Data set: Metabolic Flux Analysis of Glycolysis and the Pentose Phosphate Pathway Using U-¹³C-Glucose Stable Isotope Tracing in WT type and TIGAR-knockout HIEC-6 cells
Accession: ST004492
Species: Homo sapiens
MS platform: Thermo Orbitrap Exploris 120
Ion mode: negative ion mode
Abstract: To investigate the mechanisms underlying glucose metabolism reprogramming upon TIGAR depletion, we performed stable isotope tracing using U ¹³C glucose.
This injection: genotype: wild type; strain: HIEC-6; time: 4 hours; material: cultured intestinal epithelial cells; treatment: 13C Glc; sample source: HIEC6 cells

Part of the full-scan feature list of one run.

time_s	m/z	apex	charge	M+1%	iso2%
1	168.9894	1.4e6	-	-	-
2	94.9250	1.9e5	-	-	-
3	114.9493	2.7e5	-	-	-
3	119.9470	5.1e5	-	-	-
4	168.9893	1.2e6	-	-	-
5	142.9250	2.9e5	-	-	-
5	92.9280	2.8e5	-	-	-
5	160.9355	1.3e6	-	-	-
5	163.8403	4.6e5	-	-	-
6	146.9660	8.8e5	-	-	-
7	154.9474	2.2e5	-	-	-
7	112.0516	1.6e5	-	-	-
8	165.8373	3.8e5	-	-	-
8	117.9287	1.1e6	-	-	-
8	146.9660	8.3e5	-	-	-
8	159.9392	5.3e5	-	-	-
8	161.9136	2.3e5	-	-	-
9	118.9269	2.8e5	-	-	-
9	132.9002	2.1e5	-	-	-
9	165.8373	3.9e5	-	-	-
10	146.9660	8.8e5	-	-	-
10	119.9470	4.9e5	-	-	-
10	168.9894	1.2e6	-	-	-
10	114.9341	4.9e5	-	-	-
10	118.9269	2.9e5	-	-	-
11	142.9250	2.6e5	-	-	-
11	121.9441	1.8e5	-	-	-
11	160.9355	1.2e6	-	-	-
11	117.9287	1.1e6	-	-	-
11	159.9392	5.2e5	-	-	-
12	142.9250	2.9e5	-	-	-
12	132.9002	2.3e5	-	-	-
12	161.9136	2.2e5	-	-	-
13	136.8917	1.2e6	-	-	-
13	119.9470	5.4e5	-	-	-
13	163.8403	4.7e5	-	-	-
13	135.8948	4.4e5	-	-	-
13	92.9280	3.1e5	-	-	-
13	94.9250	2.0e5	-	-	-
13	160.9357	1.1e6	-	-	-
13	168.9894	1.2e6	-	-	-
13	146.9660	8.2e5	-	-	-
13	143.9914	1.6e5	-	-	-
14	146.9660	8.7e5	-	-	-
14	92.9280	2.5e5	-	-	-
15	135.8948	4.1e5	-	-	-
16	158.9393	1.5e6	-	-	-
16	136.8917	1.1e6	-	-	-
16	163.8403	3.9e5	-	-	-
16	94.9251	1.7e5	-	-	-
16	216.8538	6.8e5	-	-	-
16	92.9280	2.6e5	-	-	-
16	160.9355	1.2e6	-	-	-
17	168.9894	1.2e6	-	-	-
17	117.9287	1.1e6	-	-	-
17	135.8948	4.2e5	-	-	-
17	163.8403	4.1e5	-	-	-
18	146.9660	8.6e5	-	-	-
18	172.9579	1.9e5	-	-	-
18	159.9392	4.8e5	-	-	-
18	165.8373	3.4e5	-	-	-
18	92.9280	2.5e5	-	-	-
19	94.9251	2.0e5	-	-	-
19	117.9287	9.9e5	-	-	-
19	146.9660	8.6e5	-	-	-
19	116.9725	2.4e5	-	-	-
19	121.9441	1.7e5	-	-	-
20	160.9355	1.2e6	-	-	-
20	154.9474	2.3e5	-	-	-
20	141.0169	1.5e6	-	-	-
20	159.9392	7.6e5	-	-	-
20	135.8948	5.8e5	-	-	-
20	91.0220	2.9e5	-	-	-
21	433.1405	3.2e5	1	30	-
21	443.2474	1.8e5	-	-	-
21	865.5024	6.7e5	1	59	-
21	91.0220	5.8e5	1	9	25
21	489.2775	4.9e5	1	33	-
21	567.2857	3.8e5	1	36	-
21	99.9258	3.5e5	-	-	-
21	555.2857	1.9e5	-	-	-
21	117.9287	1.5e6	-	-	-
21	114.9341	7.2e5	-	-	-
21	860.5347	6.7e5	1	60	19
21	388.1554	6.3e5	1	30	-
21	434.2661	5.5e5	1	32	-
21	483.2225	4.6e5	1	30	-
21	848.5348	2.9e5	1	66	-
21	343.1703	2.3e5	1	35	-
21	393.2777	2.2e5	-	-	-
21	313.0786	2.1e5	-	-	-
21	573.2077	1.6e5	-	-	-
21	455.1912	9.4e5	1	22	-
21	410.2216	5.2e5	1	23	32
21	301.1661	3.9e5	-	-	-
21	277.1661	3.8e5	-	-	-
21	190.8593	3.5e5	-	-	-
21	819.5176	3.0e5	1	47	25
21	367.2311	3.0e5	-	-	-
21	427.2005	2.9e5	-	-	-
21	250.1449	2.9e5	-	-	-
21	205.1598	2.9e5	-	-	-
21	449.1735	2.7e5	-	-	-
21	413.1970	2.4e5	1	30	-
21	454.1951	2.4e5	-	-	-
21	585.2077	2.3e5	-	-	-
21	475.2616	2.3e5	-	-	-
21	385.3070	2.0e5	-	-	-
21	841.5022	2.0e5	-	-	-
21	404.1502	1.8e5	-	-	-
21	513.1221	1.6e5	-	-	-
22	337.3113	4.2e5	-	-	-
22	297.0472	4.2e5	-	-	-
22	144.8664	4.0e5	-	-	-
22	118.9269	3.9e5	-	-	-
22	353.2156	3.4e5	-	-	-
22	447.2704	3.3e5	-	-	-
22	167.8344	3.2e5	-	-	-
22	146.8634	3.0e5	-	-	-
22	299.0263	2.3e5	-	-	-
22	397.1586	1.8e5	-	-	-
22	337.2056	1.6e5	-	-	-
22	163.8403	1.3e6	-	-	-
22	165.8373	1.3e6	-	-	-
22	135.8948	9.2e5	-	-	-
22	309.2800	8.3e5	1	17	-
22	658.5167	7.2e5	1	40	-
22	297.2799	3.8e5	-	-	-
22	656.5010	3.4e5	-	-	-
22	421.2031	3.2e5	-	-	-
22	167.1441	2.2e5	-	-	-
22	460.2240	2.0e5	-	-	-
22	611.5257	1.8e5	-	-	-
22	439.1250	1.7e5	-	-	-
22	341.2228	1.6e5	-	-	-
22	236.9769	1.6e5	-	-	-
22	239.0597	1.3e6	-	-	-
22	224.0279	9.3e5	-	-	-
22	613.5413	7.6e5	1	37	-
22	211.1339	6.2e5	-	-	-
22	295.2642	4.7e5	-	-	-
22	132.9002	4.2e5	-	-	-
22	161.9136	4.0e5	-	-	-
22	381.2410	3.6e5	-	-	-
22	137.8919	3.3e5	-	-	-
22	697.4681	3.3e5	-	-	-
22	410.1619	3.1e5	-	-	-
22	425.1095	2.8e5	-	-	-
22	589.5178	2.7e5	-	-	-
22	700.4362	2.1e5	-	-	-
22	641.5723	2.0e5	-	-	-
22	695.4522	2.0e5	-	-	-
23	293.1797	1.3e6	1	15	-
23	630.4850	8.6e5	1	39	-
23	585.5099	7.8e5	1	28	-
23	341.2697	7.7e5	-	-	-
23	561.4864	6.8e5	1	43	-
23	669.4371	5.9e5	1	39	-
23	407.1873	5.2e5	-	-	-
23	307.2643	4.2e5	-	-	-
23	395.2437	3.9e5	-	-	-
23	331.2643	2.8e5	-	-	-
23	892.6068	2.7e5	-	-	-
23	313.1917	2.1e5	-	-	-
23	70.8163	2.0e5	-	-	-
23	240.0592	1.9e5	-	-	-
23	409.2359	1.8e5	-	-	-
23	459.2257	1.7e5	-	-	-
23	866.5918	9.9e5	1	71	-
23	845.6106	5.8e5	-	-	-
23	114.9493	4.9e5	-	-	-
23	171.1027	4.3e5	-	-	-
23	864.5756	4.2e5	1	64	-
23	383.1896	2.6e5	-	-	-
23	353.2002	2.5e5	-	-	-
23	289.0871	2.5e5	-	-	-
23	373.0452	2.4e5	-	-	-
23	351.2515	2.3e5	-	-	-
23	282.2467	2.1e5	-	-	-
23	361.2360	1.9e5	-	-	-
23	168.9894	1.4e6	-	-	-
23	840.5761	9.8e5	-	-	-
23	155.0269	6.4e5	-	-	-
23	353.2099	5.0e5	-	-	-
23	309.1746	4.7e5	-	-	-
23	804.5759	4.6e5	1	61	-
23	157.0240	3.4e5	-	-	-
23	607.1410	2.1e5	-	-	-
23	720.4979	2.0e5	-	-	-
23	397.2263	1.9e5	-	-	-
23	489.2125	1.7e5	-	-	-
23	249.1496	1.6e6	1	18	-
23	533.4552	1.3e6	1	32	-
23	184.9842	8.9e5	-	-	-
23	277.2173	6.8e5	1	25	-
23	393.1716	5.8e5	1	30	-
23	771.5375	5.5e5	-	-	-
23	419.2391	5.0e5	-	-	-
23	559.4706	4.8e5	-	-	-
23	431.1949	4.2e5	-	-	-
23	768.5180	4.2e5	1	53	-
23	838.5601	4.1e5	1	50	-
23	183.0118	4.0e5	-	-	-
23	422.3275	3.9e5	-	-	-
23	697.3915	3.4e5	-	-	-
23	411.0938	3.3e5	-	-	-
23	166.0510	3.3e5	-	-	-
23	323.2204	2.6e5	-	-	-
23	385.2361	2.5e5	-	-	-
23	830.5914	2.4e5	-	-	-
24	844.6075	1.4e6	-	-	-
24	201.0710	7.3e5	-	-	-
24	842.5916	5.7e5	1	75	-
24	355.1581	4.6e5	-	-	-
24	432.1927	4.5e5	-	-	-
24	762.5289	4.5e5	-	-	-
24	450.3589	4.4e5	-	-	-
24	193.0870	4.3e5	-	-	-
24	396.1462	3.9e5	-	-	-
24	298.1296	3.5e5	-	-	-
24	796.5491	3.1e5	-	-	-
24	720.5184	2.7e5	-	-	-
24	748.5494	2.6e5	1	59	-
24	531.4397	2.1e5	-	-	-
24	200.0120	1.7e5	-	-	-
24	722.5339	7.7e5	1	45	-
24	370.2785	6.6e5	1	33	43
24	748.5282	4.1e5	1	64	-
24	814.5598	3.2e5	-	-	-
24	794.5333	2.8e5	-	-	-
24	846.6182	2.6e5	1	65	-
24	776.5445	2.2e5	-	-	-
24	342.2729	1.6e5	-	-	-
24	770.5343	1.3e6	-	-	-
24	299.0265	6.1e5	-	-	-
24	788.5446	5.5e5	1	49	31
24	746.5129	5.4e5	-	-	-
24	722.5127	5.3e5	-	-	-
24	335.2205	5.2e5	-	-	-
24	165.0409	4.8e5	-	-	-
24	323.1687	4.6e5	-	-	-
24	152.0353	4.5e5	-	-	-
24	357.1496	4.2e5	1	34	-
24	208.0728	3.2e5	-	-	-
24	187.0975	3.1e5	-	-	-
24	461.2939	3.0e5	-	-	-
24	802.5597	2.8e5	-	-	-
24	340.2100	2.5e5	-	-	-
24	210.1580	2.2e5	-	-	-
24	283.1551	2.1e5	-	-	-
24	692.4660	2.0e5	-	-	-
24	155.0714	1.7e5	-	-	-
24	239.2017	1.1e6	1	14	-
24	309.2047	1.0e6	1	21	-
24	365.1393	9.3e5	1	29	-
24	690.4503	5.6e5	1	45	-
24	841.5788	5.1e5	-	-	-
24	309.1530	4.4e5	-	-	-
24	237.1860	4.1e5	-	-	-
24	149.0096	3.8e5	-	-	-
24	354.2471	3.1e5	-	-	-
24	323.2340	3.0e5	-	-	-
24	445.1867	3.0e5	-	-	-
24	379.1562	2.0e5	-	-	-
24	788.5234	1.9e5	-	-	-
24	763.5325	1.7e5	-	-	-
24	280.1554	1.6e5	-	-	-
25	195.1390	1.2e6	-	-	-
25	299.2592	1.1e6	-	-	-
25	342.2472	8.1e5	1	19	-
25	251.2016	6.0e5	-	-	-
25	149.0608	5.1e5	-	-	-
25	664.4348	3.8e5	-	-	-
25	433.3322	3.3e5	-	-	-
25	764.5445	3.3e5	1	70	-
25	141.9238	2.8e5	-	-	-
25	283.1374	2.8e5	-	-	-
25	764.5232	2.6e5	-	-	-
25	257.1395	2.2e5	-	-	-
25	157.1234	2.2e5	-	-	-
25	295.1891	2.1e5	-	-	-
25	343.2278	1.8e5	-	-	-
25	283.1105	5.1e5	-	-	-
25	766.5386	4.1e5	-	-	-
25	249.1861	4.0e5	-	-	-
25	283.2279	2.9e5	-	-	-
25	295.1374	2.4e5	-	-	-
25	481.1633	2.1e5	-	-	-
25	113.0608	2.0e5	-	-	-
25	247.1703	1.6e5	-	-	-
25	225.1860	1.4e6	1	16	-
25	293.2123	3.9e5	-	-	-
25	319.2279	3.8e5	-	-	-
25	328.2313	3.2e5	-	-	-
25	150.0019	2.4e5	-	-	-
25	556.2681	2.2e5	-	-	-
25	285.1708	2.1e5	-	-	-
25	723.5170	1.8e5	-	-	-
26	269.2122	1.5e6	1	18	-
26	295.2280	1.3e6	-	-	-
26	144.0455	5.2e5	-	-	-
26	196.1424	4.6e5	-	-	-
26	708.4457	2.8e5	1	62	-
26	277.1809	2.3e5	-	-	-
26	99.0451	2.1e5	-	-	-
26	345.2436	2.0e5	-	-	-
26	285.1344	1.6e5	-	-	-
26	151.0401	8.0e5	-	-	-
26	207.1391	5.3e5	-	-	-
26	197.0204	4.6e5	-	-	-
26	281.1733	3.4e5	-	-	-
26	317.2122	2.9e5	-	-	-
26	223.1339	2.9e5	-	-	-
26	136.0166	2.8e5	-	-	-
26	248.9733	2.0e5	-	-	-
26	138.0197	1.5e6	-	-	-
26	235.1703	3.0e5	-	-	-
26	255.2256	2.6e5	-	-	-
26	267.1966	2.5e5	-	-	-
26	120.0316	2.2e5	-	-	-
26	224.0565	1.7e5	-	-	-
26	211.1703	7.1e5	-	-	-
26	223.1703	3.8e5	-	-	-
26	168.0303	2.6e5	-	-	-
26	325.1574	1.6e5	-	-	-
27	255.1967	2.3e5	-	-	-
27	151.0764	1.8e5	-	-	-
27	225.0720	7.8e5	-	-	-
27	233.1546	2.7e5	-	-	-
27	263.1652	1.7e5	-	-	-
27	271.2279	1.2e6	1	20	-
27	311.2228	2.9e5	-	-	-
27	608.3570	2.0e5	-	-	-
27	197.1547	6.7e5	1	19	-
27	761.5818	6.4e5	1	49	11
27	759.5657	4.9e5	1	44	-
27	369.0564	4.2e5	-	-	-
27	733.5502	3.3e5	1	49	-
27	313.2385	2.5e5	-	-	-
28	277.1446	8.0e5	1	18	-
28	630.3413	4.5e5	1	35	-
28	241.1809	2.7e5	-	-	-
28	84.9906	5.0e5	-	-	-
28	183.1390	3.2e5	-	-	-
28	230.9969	3.0e5	-	-	-
28	353.0489	5.6e5	1	21	-
28	108.0455	2.5e5	-	-	-
28	87.0034	2.0e5	-	-	-
29	273.1272	4.3e5	-	-	-
29	241.0731	3.7e5	-	-	-
29	162.9820	2.3e5	-	-	-
29	141.0169	1.4e6	-	-	-
29	236.0963	2.2e5	-	-	-
29	162.9824	1.3e6	-	-	-
29	227.1653	3.5e5	-	-	-
29	183.1390	5.9e5	1	12	-
29	315.2541	2.2e5	-	-	-
30	136.8917	1.3e6	-	-	-
30	236.1054	1.0e6	1	17	-
30	221.1547	6.6e5	1	16	-
30	554.2894	6.0e5	-	-	-
30	309.1704	2.5e5	1	28	-
30	211.0563	1.6e5	-	-	-
30	225.0077	3.2e5	-	-	-
30	243.1966	2.7e5	-	-	-
30	393.1011	2.2e5	-	-	-
30	109.0295	2.0e5	-	-	-
30	160.9355	1.6e6	-	-	-
30	239.1264	1.1e6	1	13	-
30	98.9491	3.6e5	-	-	-
30	472.2188	2.1e5	-	-	-
30	213.0324	2.0e5	-	-	-
30	530.2786	1.7e5	-	-	-
30	506.2888	5.9e5	-	-	-
30	99.0087	2.8e5	-	-	-
30	333.0854	1.6e5	-	-	-
31	552.2733	1.2e6	1	35	-
31	414.2134	1.1e6	1	22	-
31	117.9289	9.7e5	-	-	-
31	213.1496	6.7e5	1	16	-
31	142.9250	3.9e5	-	-	-
31	610.2763	2.1e5	1	36	-
31	555.2936	1.7e5	-	-	-
31	169.1234	2.9e5	-	-	-
31	161.9356	2.3e5	-	-	-
31	215.1289	2.3e5	-	-	-
31	116.9298	2.0e5	-	-	-
31	583.3599	2.7e5	-	-	-
32	885.5501	8.8e5	1	50	-
32	526.2576	7.7e5	-	-	-
32	269.1395	5.9e5	1	18	-
32	883.5342	4.9e5	1	57	-
32	256.1554	2.9e5	-	-	-
32	72.9931	1.8e5	-	-	-
32	369.0646	1.6e5	-	-	-
32	229.1809	1.6e5	-	-	-
32	160.9355	1.6e6	-	-	-
32	225.1496	5.7e5	1	14	-
32	228.1605	1.6e5	-	-	-
32	159.9392	7.1e5	-	-	-
